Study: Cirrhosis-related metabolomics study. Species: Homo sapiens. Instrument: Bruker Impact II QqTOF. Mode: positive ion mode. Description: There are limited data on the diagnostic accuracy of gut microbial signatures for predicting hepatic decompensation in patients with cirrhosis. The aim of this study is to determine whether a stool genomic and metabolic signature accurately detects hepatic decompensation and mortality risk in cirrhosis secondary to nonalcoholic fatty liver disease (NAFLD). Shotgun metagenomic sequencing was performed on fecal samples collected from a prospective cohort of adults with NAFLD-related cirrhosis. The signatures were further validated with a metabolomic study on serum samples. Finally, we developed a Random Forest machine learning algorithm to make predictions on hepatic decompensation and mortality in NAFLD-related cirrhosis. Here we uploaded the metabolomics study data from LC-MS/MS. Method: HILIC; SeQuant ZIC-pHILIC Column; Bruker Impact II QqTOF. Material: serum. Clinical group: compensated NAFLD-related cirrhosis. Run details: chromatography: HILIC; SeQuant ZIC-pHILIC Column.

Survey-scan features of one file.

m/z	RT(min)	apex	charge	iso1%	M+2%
663.455	28.39	4.1e2	-	-	-
246.206	28.40	1.7e3	-	-	-
131.118	28.41	6.6e2	-	-	-
226.179	28.44	4.4e2	-	-	-
115.112	28.45	7.6e2	-	-	-
109.102	28.49	4.2e2	-	-	-
211.169	28.53	7.8e2	-	-	-
435.248	28.53	5.9e2	-	-	-
329.210	28.53	4.7e2	-	-	-
72.081	28.53	4.4e2	-	-	-
315.232	28.53	1.7e3	-	-	-
628.380	28.55	4.2e2	-	-	-
86.097	28.57	8.2e2	-	-	-
316.235	28.57	4.8e2	-	-	-
411.251	28.57	8.1e2	-	-	-
452.276	28.62	7.2e2	-	-	-
121.122	28.62	5.0e2	-	-	-
496.340	28.62	5.7e2	-	-	-
122.081	28.63	6.6e2	-	-	-
268.014	28.63	6.4e2	-	-	-
435.251	28.65	6.1e2	-	-	-
311.200	28.66	1.4e3	-	-	-
428.278	28.67	9.1e2	-	-	-
104.071	28.67	5.1e2	-	-	-
107.967	28.69	4.5e2	-	-	-
149.023	28.72	5.4e2	-	-	-
452.278	28.72	4.7e2	-	-	-
128.070	28.72	3.5e2	-	-	-
294.951	28.73	8.8e2	-	-	-
437.264	28.74	5.3e2	-	-	-
241.002	28.74	4.6e2	-	-	-
522.951	28.76	6.9e2	-	-	-
250.178	28.77	4.6e2	-	-	-
393.237	28.78	8.8e2	-	-	-
758.569	28.80	6.2e2	-	-	-
121.122	28.82	5.9e2	-	-	-
166.966	28.84	5.4e2	-	-	-
112.964	28.86	5.1e2	-	-	-
164.970	28.87	1.2e3	-	-	-
268.014	28.88	6.7e2	-	-	-
